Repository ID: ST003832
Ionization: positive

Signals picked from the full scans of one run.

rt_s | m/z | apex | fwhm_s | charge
594 | 165.114 | 1.3e5 | 35 | -
594 | 307.063 | 1.3e5 | 7 | -
594 | 90.055 | 1.2e5 | 24 | -
594 | 92.046 | 1.1e5 | 10 | -
594 | 485.129 | 1.1e5 | 13 | -
594 | 150.128 | 7.9e4 | 21 | -
596 | 116.034 | 3.1e5 | 12 | -
596 | 74.023 | 1.7e5 | 15 | -
596 | 176.055 | 1.2e5 | 13 | -
596 | 184.103 | 1.2e5 | 13 | -
596 | 284.032 | 8.9e4 | 22 | -
596 | 129.139 | 7.2e4 | 15 | -
596 | 157.061 | 6.5e4 | 12 | -
597 | 189.196 | 2.9e5 | 71 | -
597 | 263.049 | 2.8e5 | 22 | -
597 | 264.047 | 2.1e5 | 40 | -
597 | 119.090 | 1.3e5 | 35 | -
597 | 560.078 | 1.3e5 | 10 | -
597 | 234.077 | 1.1e5 | 13 | -
597 | 202.180 | 9.1e4 | 28 | -
597 | 238.092 | 8.8e4 | 16 | -
597 | 178.159 | 8.3e4 | 7 | -
597 | 172.153 | 8.2e4 | 27 | -
597 | 129.066 | 7.9e4 | 37 | -
597 | 120.102 | 5.4e4 | 38 | -
599 | 378.068 | 4.3e5 | 12 | -
599 | 364.148 | 2.1e5 | 13 | -
599 | 420.331 | 1.9e5 | 156 | -
599 | 178.123 | 1.7e5 | 104 | -
599 | 184.336 | 1.5e5 | 12 | -
599 | 306.058 | 1.1e5 | 7 | -
599 | 209.077 | 1.0e5 | 40 | -
599 | 190.071 | 9.7e4 | 28 | -
599 | 386.054 | 8.6e4 | 9 | -
599 | 140.011 | 8.2e4 | 15 | -
600 | 247.166 | 3.1e5 | 159 | -
600 | 355.137 | 1.5e5 | 13 | -
600 | 356.086 | 1.3e5 | 12 | -
600 | 280.102 | 1.2e5 | 28 | -
600 | 400.050 | 1.1e5 | 9 | -
